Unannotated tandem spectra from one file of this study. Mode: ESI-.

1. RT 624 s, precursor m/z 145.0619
[97.225, 100]
[100.453, 16]
[110.630, 19]
[141.017, 28]

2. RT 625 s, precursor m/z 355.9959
[141.017, 29]
[156.028, 100]

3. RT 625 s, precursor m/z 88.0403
[88.012, 100]
[88.040, 83]

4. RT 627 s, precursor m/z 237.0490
[88.040, 3]
[96.970, 2]
[128.072, 2]
[130.087, 1]
[145.098, 13]
[156.103, 6]
[171.114, 1]
[173.130, 3]
[199.109, 5]
[216.902, 2]
[216.911, 9]
[216.997, 10]
[217.015, 8]
[217.119, 100]

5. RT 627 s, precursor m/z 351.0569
[173.011, 6]
[199.027, 7]
[215.060, 5]
[216.054, 12]
[228.054, 11]
[241.068, 10]
[242.070, 71]
[244.084, 4]
[252.054, 7]
[256.049, 7]
[267.047, 5]
[268.049, 100]
[270.064, 11]
[277.876, 29]
[286.060, 28]
[295.886, 5]
[296.044, 30]
[314.054, 43]

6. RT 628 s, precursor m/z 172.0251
[108.020, 2]
[121.102, 5]
[122.036, 2]
[150.018, 2]
[165.042, 100]
[165.092, 3]
[166.045, 1]

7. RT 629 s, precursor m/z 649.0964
[197.155, 1]
[215.165, 5]
[279.233, 1]
[297.243, 4]
[412.825, 1]
[413.164, 1]
[413.825, 1]
[433.405, 2]
[435.806, 1]
[477.395, 12]
[495.349, 17]
[495.405, 100]

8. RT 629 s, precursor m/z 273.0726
[80.917, 6]
[103.040, 7]
[154.947, 3]
[172.958, 7]
[211.170, 3]
[254.906, 12]
[255.079, 3]
[255.113, 2]
[255.124, 2]
[255.160, 3]
[255.233, 100]

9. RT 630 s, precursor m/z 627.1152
[195.103, 1]
[345.279, 1]
[389.269, 2]
[391.286, 2]
[393.292, 1]
[427.357, 2]
[445.369, 4]
[471.347, 4]
[489.357, 100]

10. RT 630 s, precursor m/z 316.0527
[79.957, 2]
[87.009, 2]
[89.024, 2]
[96.960, 7]
[113.027, 4]
[119.035, 2]
[127.043, 29]
[129.035, 21]
[157.030, 10]
[171.046, 94]
[199.040, 16]
[209.082, 6]
[214.914, 8]
[216.911, 2]
[232.925, 100]
[234.921, 33]
[289.072, 4]
[289.121, 5]

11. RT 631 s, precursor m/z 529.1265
[222.162, 4]
[383.332, 3]
[401.342, 13]
[427.322, 9]
[445.191, 2]
[445.332, 100]

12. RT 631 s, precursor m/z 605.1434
[168.043, 1]
[224.069, 10]
[242.080, 2]
[255.233, 100]
[283.264, 2]
[480.309, 17]

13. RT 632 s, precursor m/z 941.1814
[156.991, 100]
[254.968, 2]

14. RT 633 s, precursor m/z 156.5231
[93.034, 41]
[121.029, 1]
[152.056, 100]
[153.060, 1]

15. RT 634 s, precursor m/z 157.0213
[78.959, 32]
[96.969, 6]
[150.980, 3]
[152.996, 100]
[153.999, 2]

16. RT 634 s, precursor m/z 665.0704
[141.017, 100]
[156.991, 1]
[223.020, 10]

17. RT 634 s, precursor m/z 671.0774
[89.101, 11]
[94.892, 9]
[97.922, 9]
[118.044, 9]
[121.056, 12]
[152.821, 10]
[167.021, 100]
[167.893, 9]
[179.883, 9]
[231.056, 9]
[307.289, 8]
[379.205, 12]
[421.187, 15]
[423.201, 57]
[471.266, 10]

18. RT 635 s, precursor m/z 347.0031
[185.972, 21]
[187.988, 11]
[188.024, 3]
[190.040, 3]
[211.040, 2]
[214.003, 100]
[216.019, 6]
[237.019, 14]
[239.035, 3]
[241.051, 3]
[254.994, 4]
[255.030, 17]
[257.045, 15]
[267.030, 8]
[283.025, 31]
[301.035, 52]
[311.020, 4]
[311.169, 36]

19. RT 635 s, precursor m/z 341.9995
[75.009, 4]
[135.030, 100]

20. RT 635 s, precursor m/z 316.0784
[151.113, 2]
[191.105, 27]
[205.085, 3]
[232.925, 15]
[234.921, 4]
[235.095, 5]
[244.909, 2]
[245.116, 100]
[261.875, 2]
[289.106, 3]

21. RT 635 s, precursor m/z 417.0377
[167.083, 7]
[168.086, 8]
[173.986, 5]
[174.986, 2]
[211.072, 2]
[212.076, 3]
[267.975, 2]
[269.991, 7]
[270.994, 7]
[276.037, 5]
[305.007, 2]
[306.010, 6]
[324.021, 2]
[326.036, 3]
[334.042, 3]
[351.013, 36]
[352.016, 100]
[353.018, 7]

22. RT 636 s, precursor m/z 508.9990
[173.986, 15]
[245.060, 1]
[261.055, 1]
[275.034, 15]
[289.050, 10]
[333.040, 100]

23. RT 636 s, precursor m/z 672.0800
[104.035, 1]
[108.042, 2]
[176.044, 100]
[258.047, 51]

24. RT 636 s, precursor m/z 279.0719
[100.040, 4]
[101.024, 13]
[119.035, 21]
[127.979, 2]
[142.051, 2]
[144.012, 3]
[156.066, 2]
[180.086, 4]
[214.106, 3]
[219.845, 51]
[221.842, 100]
[222.098, 76]
[246.726, 2]
[257.819, 3]
[258.054, 2]
[258.063, 9]
[258.075, 5]
[258.095, 3]

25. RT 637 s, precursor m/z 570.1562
[215.165, 2]
[267.196, 2]
[279.233, 2]
[297.244, 1]
[403.359, 2]
[421.369, 8]
[447.348, 15]
[465.305, 12]
[465.358, 100]

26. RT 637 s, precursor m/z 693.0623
[88.040, 100]
[156.991, 2]
[186.017, 9]
[215.044, 7]

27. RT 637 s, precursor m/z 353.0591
[81.035, 21]
[95.050, 4]
[113.097, 17]
[124.053, 19]
[126.905, 27]
[177.128, 16]
[187.051, 3]
[195.139, 100]
[241.098, 4]
[253.144, 3]
[256.121, 12]
[258.921, 30]
[260.917, 9]
[276.931, 84]
[278.927, 24]
[300.112, 3]
[314.965, 4]
[315.135, 3]

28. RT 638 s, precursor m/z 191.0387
[82.066, 35]
[96.045, 2]
[123.056, 6]
[137.072, 6]
[139.088, 100]
[183.005, 2]
[183.052, 2]
[183.077, 19]
[183.139, 2]

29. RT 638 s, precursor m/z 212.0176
[82.030, 5]
[118.051, 100]
[126.020, 2]
[128.035, 2]
[200.054, 2]

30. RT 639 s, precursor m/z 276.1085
[85.113, 2]
[104.007, 2]
[156.991, 100]
[158.989, 87]

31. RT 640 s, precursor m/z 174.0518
[108.022, 100]
[109.025, 2]
[123.045, 7]
[124.015, 1]
[152.012, 42]
[153.007, 2]
[165.071, 2]
[167.035, 35]
[167.071, 15]
[167.087, 26]
[167.107, 2]
[168.038, 1]

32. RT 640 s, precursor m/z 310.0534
[111.020, 6]
[112.023, 4]
[128.010, 17]
[152.035, 3]
[158.119, 4]
[200.129, 5]
[201.060, 6]
[204.907, 3]
[244.066, 58]
[282.005, 21]
[282.252, 100]

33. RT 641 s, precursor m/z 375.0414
[214.003, 6]
[215.999, 3]
[216.008, 5]
[267.029, 3]
[283.025, 5]
[285.030, 9]
[287.045, 5]
[301.035, 23]
[302.039, 5]
[303.040, 48]
[305.028, 7]
[311.020, 23]
[313.026, 75]
[315.012, 12]
[329.030, 42]
[330.034, 5]
[331.036, 100]
[333.023, 36]

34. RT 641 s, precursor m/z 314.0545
[88.929, 4]
[96.121, 4]
[110.137, 4]
[131.920, 4]
[142.944, 5]
[201.979, 5]
[203.973, 15]
[206.082, 18]
[207.976, 4]
[225.980, 5]
[227.960, 5]
[227.972, 14]
[241.999, 8]
[242.025, 21]
[277.700, 4]
[285.990, 6]
[286.015, 100]
[286.039, 5]

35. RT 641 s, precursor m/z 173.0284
[75.009, 4]
[76.012, 2]
[79.957, 1]
[96.020, 2]
[97.004, 1]
[124.015, 24]
[130.023, 2]
[142.026, 2]
[148.033, 2]
[166.014, 2]
[166.044, 11]
[166.054, 10]
[167.021, 100]

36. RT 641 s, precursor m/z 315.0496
[81.034, 23]
[85.066, 14]
[95.050, 4]
[109.066, 1]
[123.081, 2]
[124.053, 15]
[149.097, 14]
[152.084, 2]
[167.108, 100]
[181.123, 2]
[211.097, 4]
[225.113, 3]
[232.925, 3]
[287.149, 2]

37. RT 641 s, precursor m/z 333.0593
[129.056, 100]
[151.040, 2]
[174.970, 4]
[199.006, 3]
[231.033, 1]
[242.996, 14]
[303.233, 1]

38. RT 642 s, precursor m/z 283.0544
[116.051, 1]
[203.082, 77]
[225.064, 6]
[242.906, 2]
[260.917, 32]
[261.041, 32]
[278.928, 100]

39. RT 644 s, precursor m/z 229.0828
[99.081, 7]
[101.024, 1]
[113.097, 9]
[124.040, 2]
[153.128, 1]
[167.144, 2]
[169.123, 2]
[169.159, 2]
[194.993, 5]
[197.992, 70]
[198.995, 2]
[213.015, 85]
[213.055, 4]
[213.113, 3]
[213.149, 100]
[213.185, 3]
[214.018, 2]
[214.153, 3]

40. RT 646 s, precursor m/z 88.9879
[88.040, 100]
[88.988, 1]
[89.024, 50]

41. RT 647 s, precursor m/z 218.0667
[108.045, 3]
[136.040, 1]
[136.077, 4]
[146.061, 8]
[152.072, 2]
[164.072, 10]
[166.910, 4]
[180.067, 17]
[184.921, 1]
[208.061, 100]

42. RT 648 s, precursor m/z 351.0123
[127.051, 6]
[128.035, 2]
[145.062, 100]
[313.113, 5]

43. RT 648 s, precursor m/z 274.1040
[172.958, 1]
[254.907, 3]
[255.066, 2]
[255.233, 100]

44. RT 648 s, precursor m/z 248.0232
[103.040, 100]
[167.033, 9]
[185.043, 3]
[229.069, 12]

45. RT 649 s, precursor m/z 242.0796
[137.024, 3]
[137.097, 4]
[143.071, 4]
[149.097, 3]
[163.113, 32]
[165.042, 11]
[181.087, 4]
[181.123, 15]
[193.067, 18]
[207.102, 4]
[225.007, 4]
[225.041, 9]
[225.052, 4]
[225.078, 9]
[225.113, 100]
[225.150, 11]
[225.186, 21]
[225.222, 24]

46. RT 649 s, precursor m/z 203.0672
[85.029, 2]
[101.024, 1]
[121.049, 1]
[190.885, 4]
[191.056, 100]
[192.059, 3]

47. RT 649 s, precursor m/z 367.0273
[227.052, 2]
[239.101, 2]
[255.048, 3]
[255.083, 6]
[265.068, 2]
[281.063, 37]
[283.078, 4]
[299.073, 5]
[309.058, 24]
[327.068, 100]

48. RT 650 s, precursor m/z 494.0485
[141.017, 4]
[167.044, 19]
[249.047, 100]
[331.050, 5]

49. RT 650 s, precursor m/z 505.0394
[96.960, 2]
[285.040, 2]
[301.035, 3]
[311.020, 14]
[329.030, 100]
[426.998, 3]

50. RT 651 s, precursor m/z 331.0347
[148.991, 25]
[208.958, 7]
[226.968, 2]
[280.979, 82]
[298.990, 100]

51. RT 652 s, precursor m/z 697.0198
[309.055, 1]
[335.035, 100]
[353.045, 6]
[508.812, 3]

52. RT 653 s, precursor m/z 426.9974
[156.991, 100]
[158.989, 44]

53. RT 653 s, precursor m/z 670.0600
[405.264, 2]
[439.394, 3]
[457.405, 2]
[483.384, 9]
[501.291, 3]
[501.321, 2]
[501.394, 100]

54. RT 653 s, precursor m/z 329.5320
[120.012, 2]
[175.018, 2]
[275.880, 1]
[277.876, 32]
[278.112, 8]
[295.887, 12]
[296.123, 100]

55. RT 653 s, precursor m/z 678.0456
[88.040, 2]
[157.098, 2]
[159.114, 9]
[187.073, 1]
[201.088, 4]
[203.103, 2]
[229.083, 1]
[247.093, 4]
[273.072, 18]
[291.083, 100]
[292.086, 6]
[311.020, 1]
[329.030, 12]

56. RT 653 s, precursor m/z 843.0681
[315.254, 1]
[519.404, 8]
[537.415, 100]

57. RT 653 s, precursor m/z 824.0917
[79.957, 2]
[124.007, 100]
[292.891, 5]
[370.869, 11]

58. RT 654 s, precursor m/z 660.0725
[116.928, 2]
[117.056, 100]
[261.096, 27]
[381.138, 4]
[499.145, 2]
[499.292, 37]

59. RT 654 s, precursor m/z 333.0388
[87.075, 3]
[133.970, 2]
[141.017, 100]
[146.082, 14]
[156.976, 2]
[228.085, 2]
[228.890, 3]
[298.969, 3]

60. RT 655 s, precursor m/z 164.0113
[99.926, 3]
[114.092, 9]
[114.949, 6]
[116.072, 100]
[116.928, 17]
[157.944, 2]
[158.082, 35]
[158.119, 34]
[158.912, 5]
[158.939, 6]

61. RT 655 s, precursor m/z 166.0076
[116.929, 2]
[158.923, 4]
[159.114, 100]
[160.117, 2]

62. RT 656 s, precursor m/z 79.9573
[79.957, 100]

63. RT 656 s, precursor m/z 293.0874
[98.002, 2]
[136.930, 2]
[145.098, 20]
[167.161, 2]
[170.094, 9]
[187.120, 100]
[191.060, 2]
[232.925, 95]
[268.901, 39]
[269.122, 3]
[269.211, 2]
[269.248, 11]

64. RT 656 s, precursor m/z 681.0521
[75.009, 2]
[85.030, 5]
[89.024, 4]
[95.014, 1]
[99.009, 2]
[101.024, 2]
[103.004, 3]
[113.024, 14]
[129.056, 2]
[131.035, 3]
[193.035, 12]
[244.147, 1]
[287.201, 100]
[331.191, 47]
[372.866, 3]
[507.223, 1]
[507.367, 3]
[507.436, 1]

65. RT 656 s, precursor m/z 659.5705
[498.289, 100]

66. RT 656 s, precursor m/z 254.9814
[173.033, 2]
[175.049, 20]
[193.059, 3]
[211.070, 6]
[236.917, 2]
[237.049, 100]

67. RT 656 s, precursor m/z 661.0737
[116.928, 2]
[117.056, 100]
[261.096, 27]
[381.138, 4]
[499.145, 2]
[499.292, 37]

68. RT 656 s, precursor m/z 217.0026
[79.957, 9]
[123.009, 8]
[125.024, 100]
[204.981, 40]

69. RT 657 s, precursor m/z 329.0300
[85.041, 2]
[86.025, 2]
[100.004, 1]
[102.002, 1]
[120.012, 59]
[131.028, 1]
[143.046, 9]
[151.985, 3]
[175.018, 100]
[177.034, 12]
[296.038, 4]

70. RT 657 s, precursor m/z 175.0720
[93.046, 2]
[100.040, 3]
[140.033, 1]
[150.067, 2]
[151.051, 34]
[168.028, 12]
[168.078, 100]

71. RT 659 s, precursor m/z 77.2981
[75.962, 3]
[76.970, 100]

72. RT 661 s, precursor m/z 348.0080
[78.959, 20]
[114.056, 4]
[126.017, 6]
[152.033, 1]
[154.048, 9]
[167.044, 1]
[179.080, 2]
[198.038, 1]
[207.075, 1]
[211.070, 2]
[223.070, 2]
[225.085, 10]
[237.049, 1]
[269.075, 1]
[276.869, 100]
[294.880, 83]
[313.066, 1]

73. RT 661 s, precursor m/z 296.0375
[91.106, 8]
[94.061, 7]
[135.030, 12]
[140.054, 100]
[154.071, 7]
[154.947, 33]
[165.092, 8]
[166.054, 8]
[167.058, 26]
[169.921, 7]
[172.958, 65]
[181.163, 7]
[184.044, 11]
[189.003, 14]
[217.199, 7]
[270.880, 34]
[271.075, 41]
[289.801, 8]

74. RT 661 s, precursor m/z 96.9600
[92.928, 100]
[93.035, 4]
[93.046, 12]
